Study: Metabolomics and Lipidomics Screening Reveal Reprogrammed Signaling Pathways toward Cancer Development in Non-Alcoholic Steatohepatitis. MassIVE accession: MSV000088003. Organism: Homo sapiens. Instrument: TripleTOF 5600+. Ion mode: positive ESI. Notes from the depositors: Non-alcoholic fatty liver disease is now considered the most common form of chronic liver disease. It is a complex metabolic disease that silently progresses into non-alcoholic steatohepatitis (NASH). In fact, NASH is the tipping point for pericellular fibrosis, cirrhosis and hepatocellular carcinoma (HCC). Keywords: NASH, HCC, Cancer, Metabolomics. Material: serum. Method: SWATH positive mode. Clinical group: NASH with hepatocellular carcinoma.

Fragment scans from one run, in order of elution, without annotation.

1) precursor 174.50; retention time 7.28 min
83.0602:8
85.0282:6
103.0417:6
110.0710:18
120.0806:6
121.0651:7
135.0441:15
135.0989:6
138.0674:100
139.0675:9
149.0237:20
157.0856:6
162.1151:29
163.0429:8

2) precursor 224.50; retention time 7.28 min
60.0812:12
85.0285:100
91.0541:7
118.0645:22
143.0728:7
144.0845:17
145.0981:7
146.0603:34
149.0237:13
187.0973:34
188.0709:56
189.0748:9
205.1584:21
220.1833:8

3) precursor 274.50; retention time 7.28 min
57.0695:4
84.0431:4
121.0290:5
129.0648:4
130.0479:19
131.0514:3
133.0854:4
149.0213:100
150.0247:16
205.0859:7
215.0817:3
223.1033:4
261.1151:3
265.1137:4

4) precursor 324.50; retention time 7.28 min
89.0597:68
133.0834:100
146.0568:44
157.0814:49
177.1098:53
188.0704:54
247.1429:48
301.1429:50
304.2042:52
305.1542:43
316.2085:44
317.2033:65
318.1933:98
319.1852:46

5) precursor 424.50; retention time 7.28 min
133.0858:4
385.2048:8
402.2339:6
404.1923:4
407.1914:3
409.1824:100
410.1876:34
411.2103:34
412.1885:3
412.2224:6

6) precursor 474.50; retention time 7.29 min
147.0647:18
341.0169:50
342.0191:17
429.0850:23
445.1180:46
445.2719:43
446.1197:20
451.1800:32
453.2422:20
455.2476:18
459.2780:16
463.2876:100
464.2926:34
469.1993:32

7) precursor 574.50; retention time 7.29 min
551.2183:21
553.2433:52
555.2404:91
556.2426:33
557.2786:56
561.3083:100
562.3175:45
564.3121:29
565.3327:21
567.2145:22
568.3422:20
569.2241:61
571.2354:35
572.3455:47

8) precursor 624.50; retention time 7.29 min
355.0687:23
598.3647:8
601.2737:9
610.1804:40
610.2997:17
611.1819:27
612.1796:24
612.3272:25
613.2475:20
614.3623:11
615.2374:11
616.3723:100
617.3739:38
618.3773:10

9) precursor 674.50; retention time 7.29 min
429.0931:14
616.3710:22
651.3021:15
652.3507:15
654.3314:100
655.3444:37
656.3604:89
657.3622:29
659.2778:15
668.3610:24
670.3489:58
671.2727:14
671.3914:15
672.3373:61

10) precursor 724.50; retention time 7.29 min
642.3839:69
683.4130:96
697.4175:77
698.4249:69
704.3065:70
705.3897:100
707.4162:60
709.4238:70
713.3934:82
714.3322:52
715.4177:56
717.4160:50
719.3218:69
722.3821:58

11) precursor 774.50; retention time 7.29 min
727.4290:24
743.4368:14
750.4218:28
751.4004:10
753.4080:23
755.4106:15
758.2074:13
759.2305:13
765.4044:100
766.4059:48
767.4286:95
768.4320:52
769.4044:22
770.3918:12

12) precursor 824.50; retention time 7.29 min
744.3976:61
749.4516:61
750.4371:69
793.4249:71
803.3641:60
805.4200:63
807.4332:100
809.4664:84
809.6437:64
811.4224:80
813.4391:80
814.4689:77
817.2885:60
819.3680:69

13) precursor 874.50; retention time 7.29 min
808.4349:33
836.4882:21
837.4914:28
838.5115:62
839.5210:35
850.4694:21
851.4869:32
852.4438:25
852.5098:30
854.5017:34
860.4901:100
861.4818:63
864.4697:39
866.4365:34

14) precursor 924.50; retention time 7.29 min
858.3502:32
891.5112:22
905.4960:100
906.4784:81
907.4871:68
908.4663:44
908.5314:22
909.4877:22
910.4771:79
914.4244:52
914.5251:22
920.3005:26
920.5330:26
922.3057:33

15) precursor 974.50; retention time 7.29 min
877.4378:20
950.5718:39
951.6097:38
955.4507:52
956.3065:21
956.5686:30
958.5613:32
961.5529:26
961.8589:26
962.2025:21
963.4845:22
963.5917:21
964.5490:19
972.5882:100

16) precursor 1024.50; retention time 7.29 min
1001.7159:24
1002.4969:36
1003.5669:84
1004.5346:68
1005.5713:100
1006.5190:29
1007.5515:26
1008.5468:47
1015.8685:42
1017.5140:47
1018.1301:29
1019.8127:21
1021.5407:77
1022.4120:21

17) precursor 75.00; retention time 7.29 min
51.0225:3
53.0035:19
53.0411:6
55.0542:10
56.0474:4
57.0574:10
58.0276:7
59.0492:100
60.0522:6
60.0775:3
61.0390:15
65.0373:5
68.0473:7
69.0445:20

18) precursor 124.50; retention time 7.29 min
58.0652:66
59.0495:25
59.0721:14
65.0383:14
70.0655:16
72.0818:13
73.0644:14
81.0682:8
91.0551:8
108.0799:8
109.0748:7
114.0662:10
118.0869:100
119.0891:10

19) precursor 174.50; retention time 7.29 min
69.0444:7
70.0655:7
83.0601:12
91.0551:6
103.0398:7
110.0717:21
120.0817:7
123.0417:11
135.0439:11
138.0675:100
139.0689:7
149.0227:18
162.1128:25
163.0397:6

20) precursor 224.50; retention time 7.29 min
60.0796:14
85.0270:100
118.0648:22
144.0893:14
145.1025:8
146.0592:35
149.0230:18
159.0640:9
165.0536:7
187.0967:44
188.0712:65
189.0748:7
205.1588:23
220.1790:9

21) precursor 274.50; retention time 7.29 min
84.0427:11
91.0534:10
121.0262:4
129.0653:5
130.0490:43
136.0742:4
147.0766:6
149.0224:100
150.0252:9
205.0844:7
215.0801:3
247.1107:4
265.1216:8

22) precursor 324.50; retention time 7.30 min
89.0573:41
133.0848:55
177.1128:30
188.0703:25
247.1457:30
301.1407:26
303.0757:100
304.2029:41
305.1531:23
309.0895:32
317.1179:27
317.2090:59
318.1937:71
321.1337:42

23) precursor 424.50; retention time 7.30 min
89.0596:3
133.0847:4
385.2073:12
402.2333:7
404.1960:7
407.1859:6
409.1822:100
410.1873:34
411.2091:34
412.2199:9

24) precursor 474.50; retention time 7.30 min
341.0172:40
342.0221:17
429.0909:32
445.1188:39
445.2731:41
451.1828:23
453.2410:23
455.2517:18
459.2750:14
463.2941:100
464.2961:39
469.2028:44
471.2632:15
472.2713:25

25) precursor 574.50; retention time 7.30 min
553.2361:66
555.2435:100
556.2433:36
556.3555:30
557.2728:41
558.2607:27
559.3002:30
561.3163:74
562.3190:33
566.3099:22
568.3492:26
569.2373:50
571.2421:37
572.3386:54

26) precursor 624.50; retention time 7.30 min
355.0675:26
356.0702:10
598.3622:11
601.2615:12
610.1816:41
611.1818:30
612.1779:22
612.3285:37
613.2257:31
614.3533:15
615.2574:13
616.3709:100
617.3763:33
618.3773:13

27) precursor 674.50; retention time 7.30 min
616.3672:13
652.3593:18
653.3566:22
654.3293:100
655.3408:62
656.3639:92
657.3607:47
658.3488:23
659.3029:13
668.3752:13
669.3610:15
670.3448:68
671.3366:24
672.3240:80

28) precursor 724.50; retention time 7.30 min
341.0332:33
557.3319:48
638.3528:35
654.3358:42
701.3091:31
702.3333:48
704.3265:41
705.2964:30
705.3911:82
709.4293:100
710.4126:39
713.3988:33
719.2915:37
721.3686:75

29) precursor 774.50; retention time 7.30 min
727.4360:7
750.4214:24
751.4185:25
753.4073:16
754.3978:8
755.4038:9
759.2354:7
764.4091:7
765.4081:94
766.4052:49
767.4308:100
768.4354:43
769.4211:18
771.3865:6

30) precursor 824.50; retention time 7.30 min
749.4177:100
790.4367:35
801.4499:43
803.3660:62
803.5588:54
805.2928:35
807.4438:45
808.4802:41
811.4305:65
812.3459:39
816.4555:49
817.4007:37
821.3982:35
821.5189:35

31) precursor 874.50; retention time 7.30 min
838.4802:15
850.4498:19
851.4547:36
853.4964:14
855.4915:16
860.4881:100
861.4852:59
862.4850:33
863.5018:14
864.4807:32
865.3934:19
867.4399:20
869.4051:16
871.4081:16

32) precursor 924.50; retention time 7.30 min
341.0259:29
904.4634:36
905.3864:44
905.4940:100
906.4947:79
907.5103:31
908.4579:28
910.4432:27
911.4573:31
912.4902:36
913.5095:27
914.2950:27
920.5059:47
922.3621:33

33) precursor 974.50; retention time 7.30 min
952.4998:49
952.5474:52
956.4442:92
959.5066:59
961.3973:46
961.5410:76
962.1950:59
962.5335:73
964.5154:40
966.3824:40
970.1088:53
970.3680:80
971.5574:43
972.5892:100

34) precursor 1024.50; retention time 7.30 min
1001.7142:32
1002.5604:85
1002.8821:36
1003.5464:94
1004.5528:60
1005.5477:100
1006.5693:76
1007.5791:48
1008.5655:32
1018.5588:38
1019.5618:36
1020.5139:36
1021.5339:48
1022.3183:32

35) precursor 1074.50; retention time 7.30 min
341.0315:69
938.2778:100
1053.4594:30
1053.7161:61
1055.3762:61
1061.7198:68
1062.0575:30
1064.5811:76
1065.4429:46
1065.5397:61
1065.6918:46
1070.0021:46
1071.2773:46
1072.6136:76

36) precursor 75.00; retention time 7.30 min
53.0010:10
53.0394:6
57.0346:4
57.0570:5
58.8676:10
59.0498:100
60.0492:16
61.0328:24
65.0358:3
69.0434:23
70.0640:10
72.0419:3
72.0798:11

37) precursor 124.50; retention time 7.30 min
58.0650:76
59.0490:23
59.0716:25
65.0387:14
70.0646:12
72.0797:10
73.0654:11
77.0391:12
84.0805:11
91.0547:10
114.0920:8
118.0859:100
119.0899:9
121.0300:13

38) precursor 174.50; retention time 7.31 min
70.0648:11
83.0585:9
93.0646:8
103.0472:9
110.0713:17
120.0807:9
121.0652:9
135.0422:11
138.0657:100
139.0685:8
149.0232:17
158.0922:7
162.1109:24
163.0427:8

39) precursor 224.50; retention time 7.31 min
60.0791:14
85.0265:100
118.0629:21
130.0517:8
144.0804:18
146.0584:45
149.0210:19
159.0630:10
165.0545:9
187.0946:45
188.0683:68
189.0686:9
205.1572:26
220.1806:10

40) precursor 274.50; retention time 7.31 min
84.0428:15
91.0525:12
121.0258:5
129.0642:9
130.0474:81
131.0508:7
136.0739:13
147.0749:12
149.0207:100
150.0252:10
205.0843:5
247.1061:6
248.0918:6
265.1177:14

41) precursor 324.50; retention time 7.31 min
89.0576:15
133.0859:19
247.1440:13
265.1233:16
301.1394:14
303.0736:100
304.2064:22
305.1222:16
309.0821:28
318.1931:33
319.1136:14
319.1975:14
321.1354:14
322.2079:19

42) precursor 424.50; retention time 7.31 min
133.0856:5
385.2071:14
386.2121:4
402.2344:9
404.1958:8
407.1910:6
409.1841:100
410.1894:83
411.2148:30
412.1868:3
412.2218:6

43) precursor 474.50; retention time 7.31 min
147.0636:25
207.0302:21
221.0824:21
341.0176:63
430.0837:21
445.1188:44
445.2729:28
446.1170:25
463.1602:22
463.2853:100
464.2915:35
467.2294:24
469.2038:43
472.2643:22

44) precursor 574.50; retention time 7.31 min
553.2402:41
555.2399:86
556.3472:38
557.2777:29
558.2788:29
559.2940:35
561.3034:100
562.3062:27
564.3196:28
567.2194:26
569.2382:48
570.2610:31
571.2442:28
572.3453:36

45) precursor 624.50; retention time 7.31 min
355.0703:29
598.3638:17
601.2644:18
610.1768:39
610.3120:28
611.1787:30
612.1844:17
612.3127:57
613.2457:29
614.3355:20
615.2667:20
616.3691:100
617.3765:48
618.3656:18

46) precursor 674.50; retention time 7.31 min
341.0278:13
616.3673:16
653.2348:13
654.3338:87
655.3454:36
656.3615:100
657.3661:41
659.3074:22
668.3703:27
669.3519:12
670.3575:56
671.3235:21
671.3881:15
672.3394:52

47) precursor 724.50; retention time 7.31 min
341.0257:43
624.3632:39
642.3832:92
643.3864:40
702.2865:40
705.3930:41
706.4042:77
707.4012:52
709.4149:100
710.4346:51
711.3749:56
712.3457:40
715.3450:50
721.3987:65

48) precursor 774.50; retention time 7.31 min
727.4426:14
743.4311:12
750.4247:21
751.4231:20
753.4113:17
754.4113:12
756.4705:10
757.4420:11
758.2159:10
765.4093:78
766.4026:32
767.4311:100
768.4343:49
769.4303:19

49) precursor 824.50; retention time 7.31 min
341.0313:80
749.4208:99
803.3323:76
805.4388:57
806.3643:91
806.4417:91
807.3838:54
809.4622:65
810.4559:71
811.4050:68
813.4390:100
815.3984:100
816.4393:57
819.3468:63

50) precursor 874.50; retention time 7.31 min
577.5155:22
579.5362:19
836.4882:23
838.5048:65
839.5187:25
850.4962:27
852.4763:22
854.5086:29
860.4879:100
861.4969:89
862.5122:20
863.4971:21
864.4680:59
866.3840:20

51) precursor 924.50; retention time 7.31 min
341.0337:34
838.4707:22
901.5406:22
904.4661:30
905.4807:100
906.5074:74
907.4294:30
907.5312:29
908.4867:80
910.4910:44
920.4450:19
920.5137:34
921.9667:17
924.4885:17

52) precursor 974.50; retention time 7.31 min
341.0237:52
917.3294:42
951.6149:38
952.4328:60
959.5394:44
961.5573:65
963.5510:73
964.5208:68
965.8469:53
967.4319:44
970.4929:44
972.5717:100
972.6812:44
974.4868:37

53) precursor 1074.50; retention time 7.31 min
341.0314:89
1052.3413:84
1054.0508:89
1054.3080:67
1055.5873:100
1056.4178:66
1056.6486:100
1057.5291:89
1059.6840:55
1062.6835:84
1067.0957:45
1069.6603:61
1071.2472:56
1072.5211:89

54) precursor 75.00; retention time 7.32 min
53.0025:9
53.0396:4
55.0525:4
58.0659:4
59.0497:100
60.0459:8
61.0383:15
69.0453:33

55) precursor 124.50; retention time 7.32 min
56.0502:9
58.0650:65
59.0491:11
59.0724:24
65.0380:15
70.0644:17
72.0805:9
73.0639:8
77.0400:8
79.0528:8
84.0443:13
91.0547:9
118.0854:100
121.0271:15

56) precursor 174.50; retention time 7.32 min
70.0643:13
73.0629:11
77.0374:20
83.0585:15
91.0532:13
103.0486:21
110.0689:19
118.0622:12
120.0808:21
135.0434:16
138.0645:100
149.0215:25
162.1103:30
163.0429:11

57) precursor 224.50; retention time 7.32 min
60.0807:12
85.0281:100
118.0651:21
130.0598:7
144.0801:13
146.0602:36
149.0243:13
159.0674:9
165.0571:8
187.0982:29
188.0721:67
189.0781:10
205.1589:23
220.1840:8

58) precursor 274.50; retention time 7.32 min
84.0451:22
91.0550:21
129.0668:9
130.0503:100
131.0536:7
136.0764:17
147.0782:15
149.0238:70
150.0266:9
205.0872:5
247.1075:7
248.0947:13
265.1204:25
266.1224:5

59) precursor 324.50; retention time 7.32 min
89.0583:15
133.0848:27
188.0694:20
247.1434:17
265.1187:20
290.1855:29
301.1448:13
303.0738:100
304.0794:20
304.2044:17
309.0815:22
318.1924:38
319.1982:13
321.1299:13

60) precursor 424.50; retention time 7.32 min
133.0858:5
385.2074:13
386.2122:3
402.2364:9
404.1983:8
407.1864:7
409.1841:100
410.1892:32
411.2098:34
412.2166:10

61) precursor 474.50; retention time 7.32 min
341.0196:74
369.1234:30
429.0954:37
430.0987:25
445.1206:57
445.2755:52
446.1252:27
451.1772:45
455.2505:30
462.2799:31
463.2949:100
464.2975:41
469.2107:59
472.2785:44

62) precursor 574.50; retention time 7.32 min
287.0988:37
553.2441:35
555.2454:63
556.2440:26
556.3433:27
557.2809:44
558.2555:32
559.2570:19
561.3102:100
562.3113:29
564.3139:29
566.3035:21
569.2166:37
572.3494:47

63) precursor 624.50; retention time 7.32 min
355.0680:31
601.2542:17
610.1834:42
610.3123:23
611.1832:25
611.2941:12
612.1827:25
612.3132:54
613.2322:33
613.3193:15
614.3558:17
615.2631:13
616.3710:100
617.3734:37

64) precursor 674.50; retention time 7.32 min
341.0353:15
616.3722:14
652.3550:27
654.3405:100
655.3340:41
656.3623:80
657.2936:14
657.3708:35
658.2999:16
659.2957:24
668.3449:25
670.3620:45
671.3591:40
672.3379:78

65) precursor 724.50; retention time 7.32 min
642.3826:62
643.4007:54
697.4299:67
701.2678:54
703.3090:65
704.2360:48
705.3864:99
706.4151:49
707.3956:53
709.4260:81
710.3799:57
711.3947:66
712.3650:45
721.3729:100

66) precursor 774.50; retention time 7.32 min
727.4420:11
728.4519:6
750.4282:23
751.4212:19
752.4160:8
753.4049:23
754.4207:9
756.4344:7
765.4079:85
766.4102:40
767.4364:100
768.4339:49
769.4363:19
770.3965:6

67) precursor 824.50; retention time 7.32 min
341.0319:70
728.4467:65
749.4073:58
750.4123:48
765.4025:44
802.2822:45
804.3583:53
805.3940:47
809.4048:85
811.4592:48
812.4242:73
813.4213:46
815.4883:58
816.4483:100

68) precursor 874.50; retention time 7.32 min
838.4918:11
850.4865:13
852.4730:13
853.4933:14
854.4996:16
858.4351:12
860.4933:100
861.4926:54
862.5048:19
863.4904:15
864.4707:28
866.4366:22
867.4606:22
870.5319:12

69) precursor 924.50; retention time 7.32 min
341.0345:33
905.4858:76
906.4835:88
907.5196:75
908.4876:85
909.5057:33
910.4749:100
912.4744:30
915.4778:40
917.5309:30
919.5013:40
920.5169:52
921.5125:40
922.4733:33

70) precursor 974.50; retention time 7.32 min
341.0307:31
951.5748:33
959.4944:45
960.5894:28
961.5249:96
962.5378:59
963.5059:33
963.5692:44
964.5283:63
964.6741:24
968.5495:44
971.5673:100
972.3336:24
972.5869:98

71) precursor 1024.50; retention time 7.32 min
341.0291:23
1001.5574:26
1002.3322:36
1003.5521:100
1005.5383:30
1006.5450:53
1008.5507:49
1010.6193:34
1013.9622:41
1018.5208:53
1019.5374:76
1020.5676:36
1021.5032:27
1022.5739:38

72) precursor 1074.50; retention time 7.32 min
341.0304:46
1051.5337:29
1053.4304:37
1054.0465:29
1054.0879:34
1054.5950:37
1055.6385:29
1056.5725:24
1057.6517:29
1061.5411:100
1061.7246:24
1064.6256:34
1065.5599:27
1072.5679:61

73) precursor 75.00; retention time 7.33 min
53.0018:10
53.0369:6
56.0479:4
58.0627:10
59.0508:100
60.0479:8
60.0814:8
61.0404:20
69.0430:17
70.0667:7
72.0450:5
72.0785:7
73.0473:3
73.0676:5

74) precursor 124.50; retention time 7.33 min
55.0525:7
58.0646:72
59.0487:16
59.0710:19
65.0379:12
70.0658:12
73.0638:9
77.0388:8
84.0428:9
109.0093:7
118.0846:100
119.0897:8
121.0278:9
122.0938:7

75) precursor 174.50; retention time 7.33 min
73.0641:14
83.0569:13
93.0663:21
103.0361:18
110.0679:20
118.0735:14
120.0787:14
135.0435:21
138.0650:100
146.0598:13
149.0221:36
161.0866:14
162.1105:55
163.0363:14

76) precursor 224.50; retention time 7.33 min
60.0814:15
85.0288:100
117.0658:13
118.0667:27
143.0738:12
144.0818:16
146.0603:46
149.0240:36
165.0559:15
187.0967:50
188.0719:97
189.0772:15
205.1593:43
219.1778:13

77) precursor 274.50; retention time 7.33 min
84.0451:22
91.0549:19
129.0665:14
130.0506:100
131.0550:9
136.0764:19
147.0784:16
149.0240:71
150.0284:8
205.0874:5
247.1128:7
248.0934:12
265.1213:26
266.1267:5

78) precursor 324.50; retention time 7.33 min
89.0596:12
133.0857:20
188.0686:26
265.1184:16
290.1857:27
291.1916:15
301.1380:18
303.0747:100
304.0798:22
309.0827:24
315.1378:12
318.1939:20
321.1261:19
322.2112:16

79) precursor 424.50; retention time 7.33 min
89.0605:4
103.0383:3
133.0866:4
385.2067:13
402.2349:8
404.1985:6
407.1885:7
409.1841:100
410.1894:28
411.2100:29
412.2150:8

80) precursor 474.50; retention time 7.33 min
133.0857:23
147.0657:19
341.0198:69
342.0220:22
429.0900:33
445.1161:36
445.2728:39
451.1802:32
453.2372:26
455.2460:43
463.2895:100
464.2946:27
469.2127:41
472.2720:52

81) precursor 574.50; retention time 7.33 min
287.1000:47
325.0559:29
553.2271:44
555.2358:91
556.3446:51
557.2958:42
558.2517:51
559.2437:34
561.3118:100
562.3101:35
569.2275:30
569.2858:32
571.2308:44
572.3491:48

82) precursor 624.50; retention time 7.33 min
355.0671:29
601.2623:17
605.3217:11
608.3301:14
610.1774:62
610.3170:31
611.1854:38
612.1807:28
612.3155:58
613.2505:36
613.3222:12
614.3462:16
616.3696:100
617.3723:28

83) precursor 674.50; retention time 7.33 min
341.0245:13
429.0853:13
652.3737:20
654.3339:100
655.3414:33
656.3597:74
657.3632:29
658.3478:17
659.3018:25
667.3649:18
668.3613:27
670.3550:64
671.3566:35
672.3341:58

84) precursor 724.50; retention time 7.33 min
624.3802:43
638.3462:50
642.3897:93
683.4154:55
704.3339:52
705.4020:58
709.4174:100
710.4418:80
713.3767:49
717.2844:42
719.2878:36
719.3477:37
721.3897:93
722.3816:37

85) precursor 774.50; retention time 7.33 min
341.0292:8
727.4323:15
728.4398:8
750.4270:19
751.4277:17
753.4115:22
754.4013:12
757.4470:8
758.2226:7
765.4000:87
766.4042:41
767.4286:100
768.4352:46
769.4247:15

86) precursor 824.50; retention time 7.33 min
341.0365:55
727.4481:48
749.4211:47
794.4909:67
795.4680:65
805.3842:65
806.4681:56
808.4541:77
809.3137:46
810.3643:72
811.3948:100
817.4366:42
820.4846:47
821.4688:47

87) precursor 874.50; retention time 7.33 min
838.5011:41
839.5123:21
850.4467:37
851.4833:30
852.4904:24
854.4818:19
860.4896:100
861.4977:62
862.4855:22
864.4843:21
865.4630:23
866.4238:16
866.4941:17
872.4413:14

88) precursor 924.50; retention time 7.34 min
341.0312:41
796.3173:31
901.4418:47
904.3503:33
905.4929:91
906.5071:100
907.4882:82
908.4599:86
910.4731:40
911.4579:58
915.4541:38
919.2784:33
919.5109:33
921.5010:33

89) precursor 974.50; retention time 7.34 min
341.0341:80
950.6027:45
952.4369:62
954.5137:51
957.4742:51
958.3676:54
961.5580:51
962.5291:100
963.5021:63
963.5818:51
964.5143:49
971.5400:92
972.5248:69
972.5977:75

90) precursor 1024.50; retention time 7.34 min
341.0358:32
974.6125:57
1002.4604:38
1003.5377:100
1004.5496:61
1005.5621:52
1006.5518:40
1007.5336:52
1008.5596:35
1014.5063:38
1019.6046:31
1020.5662:54
1021.5657:52
1022.4872:31

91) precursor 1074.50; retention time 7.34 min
341.0267:100
1051.9138:40
1052.5643:54
1054.3381:51
1056.6014:54
1058.6179:44
1059.6365:81
1061.6953:44
1062.4609:34
1063.5236:71
1070.7028:54
1071.5023:34
1071.7612:67
1072.6155:61
